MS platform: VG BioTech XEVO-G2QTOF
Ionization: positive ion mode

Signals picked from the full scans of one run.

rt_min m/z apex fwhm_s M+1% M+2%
5.69 443.318 7.1e2 9 - -
5.69 111.021 3.5e2 9 - -
5.69 407.280 2.5e2 12 - -
5.69 483.234 1.6e2 14 - -
5.73 991.543 9.0e2 13 - -
5.73 1051.467 7.8e2 7 - -
5.73 281.155 7.2e2 7 - -
5.73 171.101 4.2e2 9 - -
5.73 534.223 3.0e2 11 - -
5.73 1186.470 2.8e2 16 - -
5.73 109.064 2.3e2 10 - -
5.73 551.280 2.1e2 8 - -
5.73 1070.504 1.4e2 16 - -
5.76 1000.454 7.6e2 5 35 -
5.76 1116.414 4.8e2 8 - -
5.76 956.536 3.0e2 14 - -
5.76 747.370 2.6e2 8 - -
5.76 302.183 2.3e2 9 - -
5.78 1018.452 5.7e2 9 - -
5.78 1056.485 5.5e2 6 - -
5.78 974.516 4.9e2 12 - -
5.78 602.257 4.2e2 15 - -
5.78 1412.600 3.8e2 8 - -
5.78 707.373 3.3e2 14 - -
5.78 955.496 3.1e2 12 - -
5.78 95.086 2.8e2 8 - -
5.78 973.560 2.2e2 8 - -
5.78 1093.500 1.8e2 11 - -
5.78 1111.989 1.7e2 16 - -
5.78 423.258 1.3e2 15 - -
5.81 439.265 8.5e2 12 - -
5.81 735.319 8.4e2 11 43 -
5.81 421.273 4.8e2 19 - -
5.81 612.284 4.7e2 9 - -
5.81 1154.440 4.5e2 9 - -
5.81 151.076 4.1e2 16 - -
5.81 766.392 3.3e2 14 - -
5.81 1161.460 3.1e2 11 - -
5.81 147.117 3.0e2 34 - -
5.81 263.143 2.8e2 41 - -
5.81 1037.511 2.2e2 10 - -
5.81 584.255 1.9e2 14 - -
5.81 1404.104 1.9e2 11 - -
5.81 603.271 1.3e2 13 - -
5.86 937.512 4.6e2 15 78 -
5.86 955.528 4.0e2 9 - -
5.86 705.369 3.6e2 11 - -
5.86 514.315 3.3e2 8 - -
5.86 975.533 2.1e2 11 - -
5.86 266.157 1.9e2 14 - -
5.86 603.251 1.6e2 17 - -
5.89 471.273 7.0e2 14 - -
5.89 382.139 4.9e2 11 - -
5.89 719.317 4.1e2 5 - -
5.89 983.364 1.7e2 11 - -
5.91 532.322 9.0e2 11 - -
5.91 435.253 8.8e2 8 - -
5.91 431.223 7.7e2 12 - -
5.91 471.264 6.8e2 21 - -
5.91 623.189 5.8e2 17 - -
5.91 454.258 2.2e2 8 - -
5.93 503.264 3.2e2 16 - -
5.93 733.375 1.6e2 9 - -
5.93 644.385 1.4e2 13 - -
5.95 453.270 5.1e2 7 - -
5.99 523.213 5.5e2 9 - -
6.01 546.308 4.7e2 12 - -
6.01 1087.515 4.0e2 10 - -
6.01 1089.465 3.5e2 9 - -
6.01 533.213 2.6e2 5 - -
6.01 158.966 1.7e2 11 - -
6.03 549.319 9.0e2 10 - -
6.03 1088.489 5.2e2 4 - -
6.03 431.237 3.2e2 7 - -
6.03 547.302 1.3e2 7 - -
6.05 468.249 8.1e2 9 - -
6.05 151.113 5.2e2 5 - -
6.05 558.289 2.9e2 8 - -
6.07 558.299 6.1e2 7 38 -
6.07 133.102 5.2e2 5 - -
6.07 546.316 3.1e2 8 - -
6.11 992.534 1.9e2 6 - -
6.11 882.507 1.7e2 7 - -
6.12 423.292 3.8e2 8 - -
6.12 1134.489 3.0e2 14 - -
6.12 1240.657 1.5e2 6 - -
6.13 989.531 6.0e2 9 - -
6.13 504.299 3.9e2 6 - -
6.13 530.308 3.3e2 4 - -
6.13 171.081 2.4e2 6 - -
6.13 135.118 2.3e2 3 - -
6.13 1240.518 2.2e2 4 - -
6.13 483.234 1.7e2 10 - -
6.13 489.282 1.4e2 9 - -
6.14 201.163 3.9e2 9 - -
6.14 971.509 2.4e2 7 - -
6.14 882.382 1.8e2 3 - -
6.15 309.184 6.1e2 5 - -
6.15 974.531 5.5e2 3 - -
6.15 487.273 5.0e2 5 - -
6.15 656.308 4.3e2 5 - -
6.15 221.188 3.1e2 10 - -
6.15 991.531 1.9e2 6 - -
6.15 990.550 1.8e2 3 - -
6.15 674.302 1.5e2 4 - -
6.16 267.171 8.4e2 5 - -
6.16 488.212 8.4e2 4 - -
6.16 656.282 8.0e2 4 35 -
6.16 687.327 6.7e2 7 41 -
6.16 431.217 5.5e2 5 - -
6.16 1053.499 5.1e2 4 - -
6.16 506.226 3.6e2 5 - -
6.16 291.175 3.2e2 4 - -
6.16 548.318 2.5e2 13 - -
6.16 499.231 2.0e2 13 - -
6.16 990.512 1.6e2 11 - -
6.16 268.178 1.3e2 10 - -
6.18 687.340 8.7e2 9 - -
6.18 171.101 6.4e2 6 - -
6.18 221.193 2.5e2 10 - -
6.18 570.226 1.9e2 10 - -
6.18 465.317 1.7e2 6 - -
6.18 1069.478 1.6e2 9 - -
6.18 532.307 1.6e2 6 - -
6.20 437.271 8.4e2 7 - -
6.20 419.260 4.3e2 6 - -
6.20 455.281 3.7e2 6 - -
6.20 1051.467 1.8e2 4 - -
6.20 1135.454 1.6e2 6 - -
6.20 107.085 1.5e2 7 - -
6.20 691.373 1.4e2 7 - -
6.21 1055.503 6.9e2 7 - -
6.21 483.333 6.2e2 11 45 -
6.21 583.222 4.0e2 10 48 -
6.21 1071.485 3.6e2 9 - -
6.21 503.258 2.5e2 16 - -
6.21 301.182 2.3e2 10 - -
6.21 528.289 2.3e2 7 - -
6.25 533.222 8.5e2 5 - -
6.25 472.278 7.4e2 7 - -
6.25 1073.494 5.6e2 6 - -
6.25 607.193 3.6e2 6 - -
6.25 170.082 3.0e2 8 - -
6.25 1121.486 2.7e2 6 - -
6.25 281.146 1.6e2 8 - -
6.25 705.340 1.4e2 11 - -
6.25 509.230 1.3e2 9 - -
6.27 1138.467 6.3e2 8 - -
6.27 417.241 5.8e2 5 - -
6.27 469.251 5.7e2 7 - -
6.27 1073.521 3.2e2 14 - -
6.27 586.260 2.1e2 8 - -
6.27 231.050 2.0e2 15 - -
6.28 547.198 4.1e2 4 - -
6.28 533.208 2.6e2 6 - -
6.28 365.136 2.1e2 6 - -
6.28 205.197 1.6e2 3 - -
6.29 241.213 3.8e2 4 - -
6.29 255.172 2.2e2 2 - -
6.29 459.320 1.6e2 9 - -
6.30 600.294 5.0e2 2 - -
6.30 451.259 2.5e2 4 - -
6.31 560.303 5.2e2 3 - -
6.31 745.322 2.7e2 3 - -
6.31 421.247 1.8e2 7 - -
6.31 290.082 1.3e2 7 - -
6.32 483.322 3.7e2 3 - -
6.32 393.312 1.9e2 6 - -
6.33 449.233 2.7e2 6 - -
6.33 130.966 2.1e2 30 - -
6.33 747.362 2.0e2 3 - -
6.33 513.275 1.3e2 8 - -
6.33 534.346 7.1e2 4 - -
6.33 409.312 4.0e2 9 - -
6.33 531.205 1.7e2 7 - -
6.33 295.233 1.4e2 5 - -
6.33 571.363 1.3e2 6 - -
6.34 506.310 4.4e2 6 - -
6.34 295.226 2.8e2 9 - -
6.34 1134.486 1.8e2 12 - -
6.38 153.128 1.7e2 14 - -
6.39 975.532 5.5e2 5 - -
6.39 976.556 3.9e2 5 - -
6.39 1013.477 3.2e2 6 - -
6.39 293.210 3.0e2 7 - -
6.41 323.200 8.2e2 4 - -
6.41 416.224 5.6e2 4 - -
6.41 533.323 4.4e2 8 - -
6.41 304.117 3.8e2 4 - -
6.41 530.308 3.4e2 8 - -
6.41 689.341 3.3e2 8 - -
6.43 449.226 2.0e2 6 - -
6.43 487.276 1.9e2 8 - -
6.43 111.521 1.6e2 18 - -
6.45 149.132 7.0e2 4 - -
6.45 170.093 1.4e2 7 - -
6.46 680.403 8.3e2 3 - -
6.46 453.157 5.0e2 4 - -
6.46 442.309 4.3e2 6 - -
6.46 170.087 2.5e2 12 - -
